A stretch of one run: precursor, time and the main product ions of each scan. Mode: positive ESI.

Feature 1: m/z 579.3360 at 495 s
262.9984 100
180.9919 47
235.0032 34
244.9877 20
319.0615 14
199.0023 10
237.0551 9
264.0020 9
219.0080 8
162.9810 8
216.9917 7
152.9973 7
449.1984 6
375.1247 5
393.1361 5
291.0654 4
281.0091 4
293.1183 3
337.0728 3
236.0057 3
191.0125 3
275.0706 2
181.9961 2
145.0065 2

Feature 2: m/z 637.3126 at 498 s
581.2491 100
637.3127 36
393.0909 36
582.2540 32
525.1864 32
337.0272 28
526.1883 8
147.1186 7
394.0935 6
583.2548 5
469.1232 5
239.0494 4
338.0295 3
295.1125 2

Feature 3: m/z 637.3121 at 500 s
581.2491 100
393.0916 40
637.3121 37
582.2540 32
525.1867 32
337.0283 27
147.1194 9
526.1884 8
394.0930 7
469.1212 6
583.2559 5
239.0504 5
338.0308 3
295.1154 3
189.1657 2

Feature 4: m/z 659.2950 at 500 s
659.2949 100
657.4607 10
523.4812 8
583.2573 3
496.4510 2
391.1499 2

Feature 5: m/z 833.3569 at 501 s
833.3549 100
357.0713 10
356.0754 5
358.0710 4
355.0731 3
133.0880 2
830.5413 2
359.0711 2
147.0492 2
831.4872 2
831.5627 2
829.5511 1
184.0741 1
830.3929 1
287.0107 1
831.4157 1
286.0126 1
373.1020 1
119.0487 1
396.2560 1
337.1065 1
516.3396 1

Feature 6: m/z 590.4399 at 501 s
117.0931 100
397.2230 93
379.2160 89
175.1360 59
533.2505 40
233.1745 37
171.0318 31
87.0444 30
157.1246 29
189.0409 29
323.1520 24
143.0356 24
588.4072 23
398.2405 21
233.0953 20
245.1055 20
587.4248 20
587.3875 20
99.0810 18
177.1309 18
251.1067 17
477.1942 15
153.0023 14
411.3661 13

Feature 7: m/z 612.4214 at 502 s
612.4219 100
609.3458 5
180.9926 3
315.0999 3
283.2673 3
117.0916 2
269.1376 2
609.4062 2
447.3003 2
610.3531 2
389.1738 2
333.1126 2
561.2458 1
175.1349 1
259.0370 1
563.3864 1
331.0946 1
179.0688 1
99.0094 1
610.4095 1
389.2620 1
505.3386 1
291.2148 1
278.9897 1
162.9812 1
275.0290 1
543.2325 1
487.1689 1

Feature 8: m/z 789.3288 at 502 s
789.3298 100
184.0753 9
357.0713 9
358.0726 4
355.0757 3
356.0684 3
786.4982 3
147.0496 2
285.0152 2
375.0845 2
445.2327 2
787.5400 2
359.0685 1
133.0855 1
286.0148 1
787.4489 1
287.0086 1
365.1367 1
337.1089 1

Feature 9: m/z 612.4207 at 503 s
612.4211 100
609.3410 3
283.2661 3
117.0920 2
609.4171 2
447.2971 2
315.1010 2
180.9923 2
175.1355 2
610.3543 1
389.2525 1
179.0699 1
269.1399 1
505.3381 1
265.1246 1
609.9118 1
275.0323 1
561.2505 1
313.2041 1
417.2403 1
563.3773 1
157.1081 1
259.0370 1
209.0586 1
115.0773 1
389.1751 1
331.2172 1
610.4221 1

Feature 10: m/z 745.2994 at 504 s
745.3007 100
357.0714 7
356.0765 4
358.0727 3
743.4823 2
184.0768 2
147.0502 2
337.1109 1
742.4963 1
286.0091 1
287.0070 1
355.0755 1
741.4824 1

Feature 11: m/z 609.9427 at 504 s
117.0926 100
175.1355 50
180.9928 45
389.2534 40
505.3402 40
447.2969 37
283.2677 32
233.1765 26
563.3804 26
371.2429 24
313.1994 19
157.1171 17
607.4398 16
99.0825 16
186.1253 15
199.0026 15
265.1254 14
545.3696 13
115.0791 11
429.2900 11
608.4316 11
331.2108 10
215.1324 10
284.2711 10
409.1312 9
108.0869 9
445.2749 9

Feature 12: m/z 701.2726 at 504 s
701.2737 100
357.0750 5
561.4919 2
184.0768 2
356.0760 2
358.0677 2
698.4668 1
365.1456 1
699.4622 1
264.2735 1
355.0786 1
287.0124 1
699.5277 1
659.2943 1
683.3478 1
133.0883 1
147.0488 1
562.4947 1
698.4105 1
697.4449 1

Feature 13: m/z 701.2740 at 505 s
701.2744 100
357.0714 4
561.4951 4
356.0716 2
699.4785 2
358.0719 2
184.0754 2
562.5022 2
699.3949 1
337.1072 1
365.1406 1
264.2692 1
698.4089 1
133.0862 1

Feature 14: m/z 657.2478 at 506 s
657.2476 100
357.0743 3
655.4558 2
339.1137 2
337.1085 1
338.1103 1
89.0616 1
356.0740 1

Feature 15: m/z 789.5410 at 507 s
789.5428 100
184.0751 8
309.2825 7
310.2845 4
133.0881 2
311.2903 2
365.1390 2
787.4467 1
787.5440 1
337.1112 1
445.2398 1
786.5165 1
475.3216 1
787.9460 1
356.0801 1
357.0765 1
89.0629 1

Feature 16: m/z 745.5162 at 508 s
745.5156 100
310.2832 3
309.2815 2
311.2861 1
184.0740 1

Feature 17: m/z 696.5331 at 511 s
309.2821 100
310.2827 20
133.0881 7
552.5462 7
311.2892 5
177.1136 4
89.0621 4
693.4676 3
679.5032 3

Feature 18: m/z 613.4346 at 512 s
613.4346 100
611.4130 16
611.9148 11
610.3470 1
310.2873 1
309.2786 1
311.2892 1
317.1771 1

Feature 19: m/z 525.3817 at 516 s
525.3823 100
523.3642 10
251.0580 1
522.6210 1

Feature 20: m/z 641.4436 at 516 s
641.4415 100
117.0918 3
175.1336 2
389.2542 2
505.3425 2
447.2939 2
233.1770 1
621.4224 1
331.2117 1
639.4359 1
157.1058 1
99.0824 1
563.3786 1
297.2785 1
313.2090 1
638.4257 1
638.9282 1
186.1267 1
371.2408 1
487.3331 1
255.1583 1

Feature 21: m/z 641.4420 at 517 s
641.4419 100
117.0920 3
447.3000 3
175.1349 2
389.2586 2
621.4205 1
563.3852 1
639.4313 1
313.2020 1
233.1764 1
505.3426 1
331.2120 1
371.2425 1
297.2826 1
186.1275 1
638.4417 1
448.2974 1
622.4288 1
99.0809 1
638.5446 1
506.3416 1
255.1600 1
545.3692 1
564.3900 1
115.0789 1
157.1036 1
325.1978 1

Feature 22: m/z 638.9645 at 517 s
117.0933 100
175.1350 65
447.2982 53
389.2533 41
233.1765 33
621.4288 29
313.2011 25
331.2074 24
563.3863 24
505.3370 19
99.0813 17
297.2784 16
506.3421 16
637.3884 15
448.3057 14
255.1614 14
371.2415 14
177.1172 14
186.1264 13
157.1062 12
291.2182 12
635.4299 11
603.4138 11
637.4274 11
487.3353 10
118.0948 10
81.0310 9
429.2877 8

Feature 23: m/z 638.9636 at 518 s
117.0936 100
175.1343 85
389.2548 74
447.2986 63
563.3826 57
505.3360 50
621.4234 45
233.1771 39
313.2028 28
186.1265 28
157.1048 21
331.2131 19
564.3857 18
390.2611 18
255.1620 14
448.2997 13
215.1489 13
637.4562 13
157.1246 12
303.1420 12
622.4190 12
297.2834 11
371.2462 11
637.3597 11
546.3786 10
59.0520 10

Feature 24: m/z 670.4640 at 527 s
670.4639 100
117.0927 4
447.2982 2
175.1350 2
389.2576 2
331.2109 2
233.1780 2
186.1256 2
262.2589 1
621.4272 1
313.2065 1
297.2492 1
280.2680 1
667.5140 1
505.3401 1
99.0826 1
668.4330 1
365.1399 1
157.1044 1
563.3879 1
650.6158 1
651.6223 1
157.1238 1
561.3711 1
667.4640 1
447.2532 1
115.0748 1
668.6307 1

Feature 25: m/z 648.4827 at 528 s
337.1086 100
338.1129 13
117.0927 10
175.1356 6
87.0450 5
108.0881 5
157.1236 4
115.0763 3
645.4996 3
137.1100 2
233.1756 2

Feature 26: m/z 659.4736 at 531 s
117.0928 100
447.2975 69
389.2549 65
175.1353 57
505.3391 51
563.3810 50
621.4265 40
233.1784 38
523.4788 37
313.2029 32
115.0766 31
331.2135 26
157.1248 20
186.1264 20
99.0822 20
448.3001 18
371.2459 17
255.1600 16
108.0876 16
157.1046 16
506.3425 15
564.3864 14
390.2597 12
87.0466 12
487.3328 11
622.4328 11
81.0333 10
429.2921 10

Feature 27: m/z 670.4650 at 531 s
670.4650 100
447.2980 3
117.0935 3
175.1345 2
389.2561 2
505.3402 2
563.3828 2
407.2079 2
621.4244 1
233.1772 1
157.1061 1
313.2038 1
115.0778 1
186.1282 1
448.3038 1
564.3903 1
622.4236 1
99.0827 1
506.3394 1
215.1483 1
255.1604 1
331.2125 1
278.9947 1
390.2559 1
667.4495 1

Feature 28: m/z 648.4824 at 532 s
337.1084 100
117.0925 13
338.1120 12
175.1355 11
87.0464 9
108.0879 9
157.1252 8
99.0830 6
115.0777 6
233.1753 4
137.1083 4
278.9930 3
645.4973 3
645.4652 2

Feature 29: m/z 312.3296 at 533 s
312.3293 100
149.0619 59
105.0354 19
88.0781 18
310.3133 4
150.0658 3
85.1031 2

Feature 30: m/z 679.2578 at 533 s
365.1394 100
337.1075 50
366.1436 26
338.1124 11
367.1459 3
677.4431 2
184.0751 2

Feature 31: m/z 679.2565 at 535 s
365.1399 100
337.1084 50
366.1425 23
338.1100 9
367.1462 3
677.4604 3
677.4894 3
184.0753 3

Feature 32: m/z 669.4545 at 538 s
669.4575 100
631.1691 11
309.2811 7
115.0773 7
197.0120 7
525.4750 5
215.0164 4
185.1191 4
666.7645 4
632.1772 4
667.0981 4
169.0139 3
650.6251 3
117.0918 3
667.5222 2
667.7536 2
108.0921 2
667.4330 2
173.1170 2
389.2539 2
667.4724 2
297.2390 2
298.2741 2
310.2897 2
445.2806 2
639.1845 2
87.0479 2
280.2635 2

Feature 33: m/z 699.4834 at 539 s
699.4855 100
184.0750 59
697.4937 9
117.0923 3
175.1350 3
447.2921 2
563.3831 2
186.1278 2
389.2581 2
679.4651 2
505.3343 2
125.0015 1
185.0781 1

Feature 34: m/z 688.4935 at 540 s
175.1352 100
549.4929 94
117.0917 89
686.4548 69
389.2554 58
447.2971 55
505.3375 51
233.1767 45
686.9604 41
679.4656 38
563.3812 38
115.0774 36
621.4279 35
313.2003 30
550.5004 27
157.1228 26
99.0818 25
307.2667 21
331.2119 21
371.2416 20
157.1092 16
291.2195 16
487.3254 14
186.1260 14
685.4764 14
622.4197 14
184.0787 13
564.3798 13

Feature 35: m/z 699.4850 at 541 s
699.4852 100
184.0755 28
175.1350 4
117.0923 4
447.2952 3
389.2542 3
233.1770 3
505.3378 3
697.4856 2
563.3814 2
679.4649 2
186.1253 2
621.4238 1
331.2105 1
371.2448 1
157.1067 1
157.1210 1
185.0770 1
564.3870 1
429.2858 1
313.2016 1
215.1486 1
115.0776 1
680.4706 1
125.0011 1
255.1588 1
445.2778 1
390.2560 1

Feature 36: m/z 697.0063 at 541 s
117.0919 100
175.1352 92
505.3398 63
389.2541 56
447.2971 53
233.1756 50
186.1271 45
563.3804 42
679.4620 39
621.4236 35
313.2029 31
157.1046 29
331.2122 26
695.4727 18
115.0779 17
390.2576 15
108.0880 15
215.1449 15
448.3028 14
506.3478 13
371.2465 13
564.3862 12
622.4245 12
99.0817 12
291.2152 11
176.1376 11
81.0330 11
561.3626 10

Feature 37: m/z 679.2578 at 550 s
365.1392 100
337.1074 50
366.1432 23
537.4929 17
338.1119 10
677.4532 10
538.4972 7
367.1434 4
115.0752 4
175.1341 2

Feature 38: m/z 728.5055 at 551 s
728.5057 100
724.9738 11
725.4757 10
117.0917 6
184.0747 5
175.1358 5
389.2547 3
447.2935 3
233.1784 3
505.3416 2
313.1989 2
621.4185 2
157.1066 2
725.9736 2
186.1254 2
679.4673 2
563.3848 2
725.8361 2
726.1730 1
724.4709 1
371.2468 1
561.3617 1
667.4819 1
726.4835 1
564.3894 1
726.4451 1
99.0824 1
389.2150 1

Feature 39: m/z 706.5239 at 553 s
184.0753 100
365.1390 35
117.0929 13
108.0871 12
175.1344 11
702.9609 11
366.1439 7
703.4632 7
87.0461 6
137.1095 5
99.0820 5
185.0775 5
115.0763 5
157.1248 5
651.3391 5
233.1757 4
703.5173 3
125.0024 3
703.9528 3
704.5791 2
291.2198 2

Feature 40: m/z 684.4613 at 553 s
684.4596 100
297.2453 8
680.9506 8
681.4548 7
87.0465 5
661.4605 4
338.1094 4
295.0123 3
366.1412 3
365.1371 3
681.9496 3
367.1423 3
117.0928 3
505.3412 2
621.4264 2
337.1100 2
417.2442 2
661.9625 2
641.1960 2
175.1342 2
339.1124 2
233.1768 2
682.4492 2
298.2549 2
157.1245 1
115.0776 1
563.3771 1
164.0101 1

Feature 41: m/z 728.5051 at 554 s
728.5052 100
447.2961 4
117.0919 3
389.2542 3
505.3396 3
175.1351 3
563.3801 2
621.4226 2
679.4638 2
725.4850 2
157.1056 2
186.1246 2
331.2126 1
724.9770 1
184.0754 1
313.2024 1
233.1763 1
622.4302 1
564.3844 1
390.2596 1
448.2971 1
215.1487 1
115.0773 1
680.4692 1
429.2822 1
291.2206 1
255.1606 1
506.3389 1

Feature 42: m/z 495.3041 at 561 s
495.3032 100
80.9503 3

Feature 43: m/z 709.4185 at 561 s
365.1381 100
709.4187 60
707.4031 29
706.4704 21
706.9767 18
366.1402 18
707.4820 15
184.0749 10
117.0919 9
87.0452 9
651.3469 7
175.1336 6
115.0761 5
653.3441 5
367.1426 4
233.1779 4
99.0819 4
157.1245 4
108.0869 4
707.5948 4
579.2822 4
417.2463 3
566.5583 3
706.3943 3
621.4233 3
691.4782 2
200.1251 2
679.4609 2

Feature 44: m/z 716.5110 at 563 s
713.4800 100
713.9843 81
714.4847 46
714.9810 13
575.5076 11
115.0764 6
184.0758 4
117.0921 4
387.2383 4
690.4810 3
503.3217 3
445.2818 3
389.2579 3
576.5145 2

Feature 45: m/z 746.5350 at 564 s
117.0928 100
175.1350 76
447.2959 62
563.3790 60
389.2535 58
505.3375 54
621.4247 45
233.1770 40
679.4631 32
186.1257 27
115.0771 26
448.2993 24
157.1225 23
313.2011 23
157.1038 22
743.5311 19
99.0830 19
738.5099 19
622.4228 16
564.3866 16
680.4659 15
184.0747 15
390.2556 15
331.2117 15
506.3415 15
737.5066 15
108.0872 14
584.4973 12

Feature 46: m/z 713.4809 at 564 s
713.4818 100
575.5060 6
87.0452 6
690.4800 3
447.2964 3
175.1323 3
115.0753 3
157.1233 2
99.0827 2
505.3382 2
621.4298 2
417.2497 2
389.2529 2
690.9772 2
679.4655 2
359.2025 2
563.3741 2
262.2535 1
576.5181 1
475.2897 1
448.3036 1
711.4944 1
710.4751 1
709.9709 1
203.1286 1
710.4268 1
233.1769 1
184.0748 1

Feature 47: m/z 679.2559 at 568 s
365.1389 100
337.1074 44
537.4926 32
366.1432 21
538.4935 12
338.1101 11
677.4702 7
383.3349 5
367.1465 3
313.2794 2
243.1008 2

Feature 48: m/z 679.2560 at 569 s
365.1389 100
337.1070 54
537.4927 33
366.1424 19
538.4963 15
338.1101 10
677.4645 6
383.3332 5
367.1424 3
539.4990 2
239.2382 2
268.2634 2

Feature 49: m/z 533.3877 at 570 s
533.3848 100
531.3906 10
381.8027 4

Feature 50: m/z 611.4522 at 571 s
609.3437 100
611.4529 99
594.5873 11
266.2812 7
411.3614 6
609.4753 5
284.2937 4
596.5928 4
337.1111 3
609.4423 3
609.1995 3
89.0614 3
595.5901 3

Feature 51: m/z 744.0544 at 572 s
742.5032 100
115.0770 33
117.0929 23
447.2946 17
389.2534 15
621.4247 14
505.3361 13
175.1338 13
563.3821 13
445.2800 13
679.4698 12
387.2396 11
233.1753 9
313.2021 8
503.3258 8
737.5062 8
561.3646 7
99.0812 6
311.1870 6
157.1249 6
157.1044 5
677.4476 5
331.2116 5
185.1154 5
619.4057 4
87.0462 4
108.0866 4
81.0316 4

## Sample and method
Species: Homo sapiens
Acquired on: maXis
Preparation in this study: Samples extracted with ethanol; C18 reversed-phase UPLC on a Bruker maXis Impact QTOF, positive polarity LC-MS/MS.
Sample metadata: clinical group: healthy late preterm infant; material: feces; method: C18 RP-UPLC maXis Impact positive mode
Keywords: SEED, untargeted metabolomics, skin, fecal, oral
